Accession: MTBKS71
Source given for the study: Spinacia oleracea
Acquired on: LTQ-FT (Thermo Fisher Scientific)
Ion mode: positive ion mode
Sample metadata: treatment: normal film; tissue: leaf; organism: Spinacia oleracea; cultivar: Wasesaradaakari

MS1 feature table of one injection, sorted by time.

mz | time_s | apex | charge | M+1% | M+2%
311.222 | 1815 | 1.6e4 | - | - | -
691.087 | 1815 | 1.6e4 | - | - | -
349.578 | 1815 | 1.2e4 | - | - | -
460.740 | 1815 | 9.3e3 | - | - | -
308.001 | 1816 | 1.3e4 | - | - | -
614.279 | 1818 | 1.7e4 | - | - | -
309.998 | 1820 | 1.4e4 | - | - | -
1105.716 | 1820 | 8.6e3 | - | - | -
547.146 | 1821 | 1.1e4 | - | - | -
1277.583 | 1823 | 1.9e4 | 1 | 63 | -
502.592 | 1825 | 1.4e4 | - | - | -
425.272 | 1825 | 1.0e4 | - | - | -
691.053 | 1827 | 1.9e4 | - | - | -
308.001 | 1827 | 1.1e4 | - | - | -
921.392 | 1827 | 1.1e4 | - | - | -
394.886 | 1827 | 8.6e3 | - | - | -
541.282 | 1829 | 2.2e4 | - | - | -
614.268 | 1829 | 2.0e4 | - | - | -
502.581 | 1829 | 1.1e4 | - | - | -
460.703 | 1829 | 1.0e4 | - | - | -
394.890 | 1829 | 1.0e4 | - | - | -
669.146 | 1832 | 2.8e4 | 1 | 33 | -
502.604 | 1836 | 9.4e3 | - | - | -
1382.097 | 1837 | 1.0e4 | - | - | -
921.416 | 1837 | 9.9e3 | - | - | -
551.353 | 1839 | 1.7e4 | - | - | -
308.001 | 1839 | 1.5e4 | - | - | -
691.038 | 1841 | 1.6e4 | - | - | -
614.257 | 1841 | 1.3e4 | - | - | -
541.617 | 1842 | 9.4e3 | - | - | -
551.854 | 1844 | 1.2e4 | - | - | -
502.588 | 1844 | 9.6e3 | - | - | -
350.117 | 1848 | 3.1e4 | 1 | 18 | -
236.184 | 1848 | 2.3e4 | - | - | -
789.786 | 1849 | 1.4e4 | - | - | -
552.856 | 1849 | 1.4e4 | - | - | -
1105.682 | 1849 | 1.2e4 | - | - | -
812.420 | 1849 | 1.1e4 | - | - | -
699.157 | 1851 | 2.5e4 | 1 | 29 | -
1382.087 | 1851 | 1.1e4 | - | - | -
614.310 | 1853 | 8.8e3 | - | - | -
308.001 | 1855 | 1.6e4 | - | - | -
614.291 | 1857 | 1.8e4 | - | - | -
552.864 | 1857 | 1.4e4 | - | - | -
921.429 | 1857 | 1.2e4 | - | - | -
460.722 | 1857 | 9.9e3 | - | - | -
394.907 | 1857 | 9.6e3 | - | - | -
502.603 | 1858 | 9.5e3 | - | - | -
425.279 | 1858 | 9.0e3 | - | - | -
614.268 | 1862 | 1.8e4 | - | - | -
789.772 | 1862 | 1.5e4 | - | - | -
425.267 | 1862 | 1.1e4 | - | - | -
1105.664 | 1862 | 1.0e4 | - | - | -
368.566 | 1862 | 9.5e3 | - | - | -
236.184 | 1865 | 2.4e4 | - | - | -
502.612 | 1865 | 1.1e4 | - | - | -
460.728 | 1865 | 9.8e3 | - | - | -
691.090 | 1867 | 1.8e4 | - | - | -
614.300 | 1867 | 1.8e4 | - | - | -
552.872 | 1867 | 1.6e4 | - | - | -
789.803 | 1867 | 1.4e4 | - | - | -
1105.710 | 1867 | 1.2e4 | - | - | -
394.911 | 1867 | 1.1e4 | - | - | -
304.640 | 1867 | 1.0e4 | - | - | -
425.288 | 1867 | 9.9e3 | - | - | -
691.079 | 1869 | 1.8e4 | - | - | -
425.281 | 1869 | 9.5e3 | - | - | -
552.867 | 1871 | 1.2e4 | - | - | -
653.151 | 1873 | 2.7e4 | - | - | -
827.630 | 1874 | 1.9e4 | 3 | 105 | -
789.794 | 1874 | 1.1e4 | - | - | -
394.905 | 1874 | 1.0e4 | - | - | -
827.463 | 1876 | 1.9e4 | 3 | 142 | -
1002.754 | 1876 | 1.6e4 | - | - | -
649.344 | 1876 | 1.3e4 | - | - | -
1002.955 | 1876 | 1.1e4 | - | - | -
1002.354 | 1876 | 1.1e4 | - | - | -
308.001 | 1878 | 1.5e4 | - | - | -
1240.696 | 1878 | 1.4e4 | 2 | 145 | -
1002.555 | 1878 | 1.1e4 | - | - | -
460.716 | 1878 | 9.4e3 | - | - | -
1240.946 | 1880 | 2.0e4 | 2 | 97 | -
614.277 | 1880 | 2.0e4 | - | - | -
691.062 | 1880 | 1.8e4 | - | - | -
394.896 | 1880 | 1.1e4 | - | - | -
1105.677 | 1880 | 1.1e4 | - | - | -
425.271 | 1880 | 1.1e4 | - | - | -
502.591 | 1880 | 1.1e4 | - | - | -
996.356 | 1880 | 8.8e3 | - | - | -
789.781 | 1881 | 2.1e4 | - | - | -
1382.080 | 1881 | 1.0e4 | - | - | -
350.117 | 1883 | 3.1e4 | 1 | 22 | -
460.709 | 1883 | 9.1e3 | - | - | -
308.001 | 1887 | 1.3e4 | - | - | -
661.288 | 1887 | 1.0e4 | - | - | -
541.282 | 1892 | 2.4e4 | - | - | -
691.048 | 1892 | 2.0e4 | - | - | -
552.840 | 1892 | 1.6e4 | - | - | -
789.764 | 1892 | 1.5e4 | - | - | -
502.583 | 1892 | 1.2e4 | - | - | -
425.262 | 1892 | 1.1e4 | - | - | -
1105.651 | 1892 | 1.1e4 | - | - | -
614.266 | 1894 | 1.8e4 | - | - | -
1382.047 | 1894 | 1.0e4 | - | - | -
691.036 | 1896 | 1.8e4 | - | - | -
552.830 | 1896 | 1.7e4 | - | - | -
308.001 | 1896 | 1.5e4 | - | - | -
460.693 | 1896 | 1.1e4 | - | - | -
425.256 | 1896 | 1.1e4 | - | - | -
394.882 | 1896 | 1.1e4 | - | - | -
502.576 | 1896 | 1.0e4 | - | - | -
394.901 | 1905 | 1.0e4 | - | - | -
236.184 | 1906 | 2.6e4 | 1 | 9 | -
691.072 | 1906 | 1.8e4 | - | - | -
614.291 | 1906 | 1.5e4 | - | - | -
731.294 | 1906 | 1.4e4 | - | - | -
747.288 | 1908 | 1.3e4 | 1 | 44 | -
394.905 | 1910 | 1.0e4 | - | - | -
828.424 | 1912 | 2.7e4 | - | - | -
308.001 | 1912 | 1.4e4 | - | - | -
649.344 | 1912 | 1.0e4 | - | - | -
460.716 | 1914 | 1.1e4 | - | - | -
1105.689 | 1914 | 1.0e4 | - | - | -
789.793 | 1915 | 1.5e4 | - | - | -
425.274 | 1915 | 9.6e3 | - | - | -
552.838 | 1917 | 1.3e4 | - | - | -
405.207 | 1917 | 9.1e3 | - | - | -
691.043 | 1919 | 1.7e4 | - | - | -
614.292 | 1921 | 1.7e4 | - | - | -
552.861 | 1921 | 1.5e4 | - | - | -
425.282 | 1921 | 1.1e4 | - | - | -
460.721 | 1921 | 1.1e4 | - | - | -
614.279 | 1923 | 2.0e4 | - | - | -
691.059 | 1923 | 2.0e4 | - | - | -
810.889 | 1923 | 1.4e4 | - | - | -
1105.665 | 1923 | 1.2e4 | - | - | -
1005.328 | 1925 | 2.7e4 | - | - | -
552.849 | 1925 | 1.5e4 | - | - | -
394.895 | 1925 | 1.3e4 | - | - | -
502.595 | 1925 | 1.2e4 | - | - | -
308.001 | 1928 | 1.5e4 | - | - | -
614.241 | 1928 | 1.3e4 | - | - | -
691.013 | 1928 | 1.3e4 | - | - | -
1338.097 | 1928 | 1.2e4 | 3 | 129 | -
789.733 | 1928 | 1.0e4 | - | - | -
803.260 | 1930 | 2.0e4 | 1 | 53 | -
552.838 | 1930 | 1.7e4 | - | - | -
394.887 | 1930 | 1.3e4 | - | - | -
425.262 | 1930 | 1.3e4 | - | - | -
460.700 | 1930 | 1.2e4 | - | - | -
502.581 | 1930 | 1.2e4 | - | - | -
1105.643 | 1930 | 1.0e4 | - | - | -
368.562 | 1930 | 8.7e3 | - | - | -
804.063 | 1932 | 2.1e4 | - | - | -
691.043 | 1932 | 1.9e4 | - | - | -
614.262 | 1932 | 1.9e4 | - | - | -
789.759 | 1932 | 1.6e4 | - | - | -
921.382 | 1934 | 1.2e4 | - | - | -
552.828 | 1937 | 1.2e4 | - | - | -
691.026 | 1937 | 1.1e4 | - | - | -
614.251 | 1939 | 1.3e4 | - | - | -
394.881 | 1939 | 1.0e4 | - | - | -
683.162 | 1939 | 8.8e3 | - | - | -
614.278 | 1943 | 1.5e4 | - | - | -
552.851 | 1943 | 1.3e4 | - | - | -
425.271 | 1943 | 9.7e3 | - | - | -
394.896 | 1943 | 9.4e3 | - | - | -
350.117 | 1945 | 3.1e4 | - | - | -
551.353 | 1945 | 1.5e4 | - | - | -
382.030 | 1947 | 9.2e3 | - | - | -
614.286 | 1948 | 1.6e4 | - | - | -
691.070 | 1948 | 1.6e4 | - | - | -
552.859 | 1948 | 1.3e4 | - | - | -
308.001 | 1950 | 1.3e4 | - | - | -
1105.658 | 1950 | 1.1e4 | - | - | -
921.400 | 1952 | 9.6e3 | - | - | -
691.049 | 1954 | 1.7e4 | - | - | -
614.268 | 1954 | 1.6e4 | - | - | -
789.774 | 1954 | 1.3e4 | - | - | -
541.282 | 1956 | 2.2e4 | - | - | -
308.001 | 1956 | 1.5e4 | - | - | -
304.640 | 1956 | 1.0e4 | - | - | -
309.998 | 1957 | 1.6e4 | - | - | -
921.368 | 1959 | 9.0e3 | - | - | -
425.265 | 1961 | 9.6e3 | - | - | -
316.285 | 1961 | 8.7e3 | - | - | -
614.247 | 1963 | 1.0e4 | - | - | -
304.640 | 1965 | 9.1e3 | - | - | -
541.282 | 1966 | 1.7e4 | - | - | -
691.056 | 1966 | 1.5e4 | - | - | -
425.283 | 1966 | 1.1e4 | - | - | -
691.083 | 1968 | 1.7e4 | - | - | -
789.804 | 1968 | 1.4e4 | - | - | -
552.868 | 1968 | 1.4e4 | - | - | -
697.121 | 1968 | 1.4e4 | 1 | 38 | -
1105.708 | 1968 | 1.1e4 | - | - | -
552.860 | 1973 | 1.6e4 | - | - | -
789.789 | 1973 | 1.6e4 | - | - | -
394.905 | 1973 | 1.3e4 | - | - | -
502.600 | 1973 | 1.1e4 | - | - | -
460.716 | 1973 | 1.0e4 | - | - | -
425.278 | 1973 | 9.8e3 | - | - | -
304.640 | 1975 | 1.0e4 | - | - | -
614.279 | 1977 | 1.6e4 | - | - | -
552.838 | 1980 | 1.7e4 | - | - | -
394.886 | 1980 | 1.4e4 | - | - | -
470.358 | 1980 | 8.5e3 | - | - | -
691.042 | 1982 | 2.1e4 | - | - | -
425.259 | 1982 | 1.3e4 | - | - | -
502.577 | 1982 | 1.3e4 | - | - | -
1105.636 | 1982 | 1.2e4 | - | - | -
460.698 | 1982 | 1.2e4 | - | - | -
368.559 | 1982 | 1.0e4 | - | - | -
316.285 | 1984 | 3.2e4 | - | - | -
487.291 | 1986 | 3.1e4 | - | - | -
469.280 | 1986 | 2.4e4 | 1 | 25 | -
1257.621 | 1986 | 2.0e4 | 1 | 84 | 41
691.066 | 1986 | 1.9e4 | - | - | -
789.786 | 1986 | 1.6e4 | - | - | -
671.326 | 1986 | 1.3e4 | 1 | 64 | -
1134.586 | 1986 | 1.3e4 | 2 | 95 | -
324.671 | 1986 | 1.2e4 | - | - | -
921.409 | 1986 | 1.2e4 | - | - | -
998.456 | 1986 | 9.9e3 | - | - | -
687.300 | 1986 | 9.2e3 | - | - | -
667.131 | 1988 | 2.1e4 | 1 | 39 | -
614.275 | 1988 | 1.9e4 | - | - | -
552.851 | 1988 | 1.6e4 | - | - | -
675.268 | 1988 | 1.0e4 | - | - | -
460.712 | 1988 | 9.9e3 | - | - | -
394.898 | 1988 | 9.8e3 | - | - | -
309.998 | 1990 | 1.7e4 | - | - | -
691.058 | 1990 | 1.5e4 | - | - | -
789.775 | 1990 | 1.3e4 | - | - | -
502.593 | 1990 | 9.8e3 | - | - | -
425.273 | 1990 | 9.6e3 | - | - | -
614.265 | 1991 | 1.7e4 | - | - | -
552.842 | 1991 | 1.3e4 | - | - | -
460.705 | 1993 | 1.0e4 | - | - | -
541.616 | 1993 | 9.4e3 | - | - | -
394.892 | 1995 | 8.6e3 | - | - | -
350.117 | 1998 | 2.9e4 | - | - | -
541.282 | 1998 | 2.4e4 | - | - | -
614.285 | 1998 | 1.2e4 | - | - | -
691.082 | 1998 | 1.0e4 | - | - | -
1105.692 | 1998 | 8.9e3 | - | - | -
304.640 | 2000 | 1.0e4 | - | - | -
309.998 | 2002 | 1.6e4 | - | - | -
614.295 | 2002 | 1.3e4 | - | - | -
308.001 | 2002 | 1.3e4 | - | - | -
502.605 | 2002 | 8.9e3 | - | - | -
541.282 | 2004 | 2.4e4 | - | - | -
236.184 | 2004 | 2.2e4 | - | - | -
812.419 | 2005 | 1.5e4 | - | - | -
691.050 | 2007 | 1.6e4 | - | - | -
812.423 | 2007 | 1.1e4 | - | - | -
681.146 | 2009 | 2.4e4 | 1 | 41 | -
697.141 | 2011 | 2.1e4 | 1 | 49 | -
691.035 | 2013 | 1.7e4 | - | - | -
614.254 | 2013 | 1.6e4 | - | - | -
789.748 | 2013 | 1.5e4 | - | - | -
552.830 | 2013 | 1.4e4 | - | - | -
921.370 | 2013 | 1.1e4 | - | - | -
1105.635 | 2013 | 1.0e4 | - | - | -
394.883 | 2013 | 9.5e3 | - | - | -
609.266 | 2015 | 1.9e4 | - | - | -
308.001 | 2015 | 1.4e4 | - | - | -
1105.602 | 2016 | 1.1e4 | - | - | -
502.559 | 2016 | 1.1e4 | - | - | -
425.246 | 2016 | 9.8e3 | - | - | -
425.253 | 2018 | 1.1e4 | - | - | -
309.998 | 2020 | 1.6e4 | - | - | -
812.419 | 2020 | 1.2e4 | - | - | -
691.043 | 2022 | 2.2e4 | - | - | -
1257.620 | 2022 | 2.0e4 | 1 | 66 | -
614.262 | 2022 | 2.0e4 | - | - | -
631.334 | 2022 | 1.9e4 | - | - | -
552.838 | 2022 | 1.9e4 | - | - | -
671.326 | 2022 | 1.8e4 | 1 | 29 | -
324.671 | 2022 | 1.8e4 | - | - | -
1297.684 | 2022 | 1.6e4 | - | - | -
789.759 | 2022 | 1.6e4 | - | - | -
1314.711 | 2022 | 1.4e4 | - | - | -
394.888 | 2022 | 1.4e4 | - | - | -
425.263 | 2022 | 1.3e4 | - | - | -
502.581 | 2022 | 1.3e4 | - | - | -
460.701 | 2022 | 1.2e4 | - | - | -
687.300 | 2022 | 1.2e4 | 1 | 33 | -
325.238 | 2022 | 1.0e4 | - | - | -
1134.586 | 2022 | 8.5e3 | 2 | 173 | -
691.022 | 2024 | 2.0e4 | - | - | -
614.242 | 2024 | 2.0e4 | - | - | -
308.001 | 2024 | 1.8e4 | - | - | -
789.735 | 2024 | 1.8e4 | - | - | -
552.821 | 2024 | 1.7e4 | - | - | -
394.877 | 2024 | 1.2e4 | - | - | -
502.566 | 2024 | 1.2e4 | - | - | -
460.689 | 2024 | 1.1e4 | - | - | -
541.282 | 2028 | 2.0e4 | - | - | -
394.893 | 2031 | 9.7e3 | - | - | -
394.892 | 2033 | 9.5e3 | - | - | -
425.266 | 2033 | 9.1e3 | - | - | -
614.285 | 2037 | 1.4e4 | - | - | -
789.791 | 2037 | 1.2e4 | - | - | -
378.030 | 2037 | 8.8e3 | - | - | -
611.288 | 2039 | 2.7e4 | - | - | -
551.353 | 2039 | 1.8e4 | 2 | 56 | -
691.066 | 2039 | 1.4e4 | - | - | -
552.858 | 2039 | 1.3e4 | - | - | -
607.266 | 2039 | 1.1e4 | - | - | -
304.640 | 2039 | 1.0e4 | - | - | -
425.277 | 2039 | 8.9e3 | - | - | -
203.098 | 2039 | 8.6e3 | - | - | -
470.358 | 2040 | 8.5e3 | - | - | -
1105.659 | 2042 | 1.1e4 | - | - | -
350.117 | 2046 | 2.9e4 | - | - | -
821.419 | 2046 | 1.7e4 | 1 | 58 | -
614.252 | 2046 | 1.4e4 | - | - | -
789.750 | 2046 | 1.2e4 | - | - | -
839.429 | 2046 | 1.0e4 | - | - | -
856.454 | 2046 | 9.1e3 | 1 | 49 | -
552.846 | 2048 | 1.4e4 | - | - | -
469.354 | 2049 | 2.8e4 | - | - | -
789.761 | 2051 | 1.3e4 | - | - | -
309.998 | 2051 | 1.3e4 | - | - | -
614.263 | 2053 | 1.8e4 | - | - | -
691.041 | 2053 | 1.7e4 | - | - | -
502.579 | 2053 | 9.6e3 | - | - | -
394.884 | 2053 | 8.7e3 | - | - | -
361.092 | 2055 | 3.2e4 | 1 | 21 | -
345.061 | 2055 | 1.2e4 | - | - | -
381.036 | 2057 | 1.2e4 | 1 | 15 | -
502.596 | 2057 | 1.1e4 | - | - | -
1276.925 | 2058 | 2.9e4 | 2 | 121 | -
552.851 | 2058 | 1.6e4 | - | - | -
921.400 | 2058 | 1.2e4 | - | - | -
1021.739 | 2058 | 1.1e4 | - | - | -
1022.139 | 2058 | 1.1e4 | - | - | -
1276.675 | 2060 | 2.3e4 | 2 | 199 | -
614.275 | 2060 | 2.0e4 | - | - | -
691.056 | 2060 | 1.9e4 | - | - | -
789.774 | 2060 | 1.6e4 | - | - | -
913.481 | 2060 | 1.4e4 | 1 | 51 | -
1382.074 | 2060 | 1.4e4 | - | - | -
502.592 | 2060 | 1.2e4 | - | - | -
394.896 | 2060 | 1.2e4 | - | - | -
425.272 | 2060 | 1.1e4 | - | - | -
1105.675 | 2060 | 1.1e4 | - | - | -
308.001 | 2062 | 1.8e4 | - | - | -
460.711 | 2062 | 1.0e4 | - | - | -
236.184 | 2064 | 2.4e4 | - | - | -
448.247 | 2067 | 2.3e4 | - | - | -
308.001 | 2067 | 1.4e4 | 1 | 24 | -
552.871 | 2069 | 9.7e3 | - | - | -
614.295 | 2071 | 1.3e4 | - | - | -
691.076 | 2073 | 1.5e4 | - | - | -
691.064 | 2075 | 1.9e4 | - | - | -
614.282 | 2075 | 1.9e4 | - | - | -
552.860 | 2075 | 1.5e4 | - | - | -
789.786 | 2075 | 1.3e4 | - | - | -
394.898 | 2075 | 1.2e4 | - | - | -
460.717 | 2075 | 1.0e4 | - | - | -
921.410 | 2075 | 9.9e3 | - | - | -
470.358 | 2077 | 9.2e3 | - | - | -
691.034 | 2078 | 1.7e4 | - | - | -
789.756 | 2078 | 1.5e4 | - | - | -
502.576 | 2078 | 1.2e4 | - | - | -
425.259 | 2078 | 9.5e3 | - | - | -
460.698 | 2078 | 9.5e3 | - | - | -
839.372 | 2080 | 1.7e4 | 1 | 45 | -
614.251 | 2080 | 1.2e4 | - | - | -
856.455 | 2082 | 1.3e4 | - | - | -
651.136 | 2082 | 8.9e3 | - | - | -
236.184 | 2087 | 2.3e4 | - | - | -
614.266 | 2087 | 1.9e4 | - | - | -
502.584 | 2087 | 1.1e4 | - | - | -
425.265 | 2087 | 1.1e4 | - | - | -
842.419 | 2089 | 1.2e4 | - | - | -
394.888 | 2089 | 1.1e4 | - | - | -
552.842 | 2091 | 1.6e4 | - | - | -
789.771 | 2091 | 1.5e4 | - | - | -
460.704 | 2091 | 1.0e4 | - | - | -
1237.692 | 2093 | 2.5e4 | 3 | 213 | -
614.271 | 2093 | 2.0e4 | - | - | -
691.049 | 2093 | 1.9e4 | - | - | -
921.393 | 2093 | 1.1e4 | - | - | -
425.268 | 2093 | 1.0e4 | - | - | -
336.290 | 2095 | 1.9e4 | - | - | -
691.064 | 2099 | 1.9e4 | - | - | -
614.281 | 2099 | 1.8e4 | - | - | -
552.853 | 2099 | 1.2e4 | - | - | -
460.715 | 2099 | 9.8e3 | - | - | -
552.859 | 2100 | 1.4e4 | - | - | -
394.900 | 2100 | 1.1e4 | - | - | -
425.279 | 2100 | 9.5e3 | - | - | -
551.854 | 2102 | 1.1e4 | - | - | -
350.117 | 2106 | 2.9e4 | - | - | -
614.260 | 2106 | 1.8e4 | - | - | -
691.040 | 2106 | 1.8e4 | - | - | -
552.836 | 2106 | 1.6e4 | - | - | -
